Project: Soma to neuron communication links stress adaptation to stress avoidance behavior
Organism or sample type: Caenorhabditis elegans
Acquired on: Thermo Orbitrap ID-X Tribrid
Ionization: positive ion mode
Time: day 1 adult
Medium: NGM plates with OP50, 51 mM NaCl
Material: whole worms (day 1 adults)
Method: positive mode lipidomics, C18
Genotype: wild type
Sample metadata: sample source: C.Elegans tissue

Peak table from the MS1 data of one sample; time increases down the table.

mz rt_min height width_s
807.5878 12.00 1.7e5 6
745.5576 12.02 4.3e5 6
1432.0374 12.02 3.5e5 8
1470.0530 12.02 2.1e5 12
738.5042 12.02 2.1e5 12
1488.0999 12.05 6.2e5 9
822.5484 12.05 2.5e5 11
1394.0205 12.05 2.0e5 8
844.5820 12.07 1.0e6 15
1458.0530 12.07 6.1e5 8
1420.0374 12.07 2.9e5 9
1484.0686 12.10 1.2e6 8
880.6532 12.10 1.1e6 14
1446.0527 12.12 5.1e5 9
780.5897 12.15 7.9e5 11
1477.1036 12.15 6.4e5 9
764.5199 12.15 4.0e5 14
766.5383 12.17 6.9e5 11
792.6221 12.17 3.6e5 9
772.6206 12.17 2.7e5 9
524.5037 12.17 2.4e5 9
726.5049 12.17 2.2e5 14
731.6062 12.20 3.8e5 11
757.5550 12.20 2.3e5 12
782.5691 12.23 7.3e5 9
364.2330 12.23 3.2e5 17
596.5402 12.23 2.6e5 6
551.4822 12.23 2.6e5 8
334.2224 12.23 2.6e5 11
448.2905 12.23 2.5e5 12
408.2591 12.23 2.4e5 11
352.2330 12.23 1.8e5 8
568.5087 12.23 1.8e5 9
464.2854 12.23 1.7e5 12
818.5677 12.23 1.7e5 9
460.3632 12.23 1.7e5 18
462.3061 12.23 1.6e5 9
469.4250 12.23 1.6e5 6
432.2955 12.23 1.6e5 12
768.5515 12.25 7.7e5 8
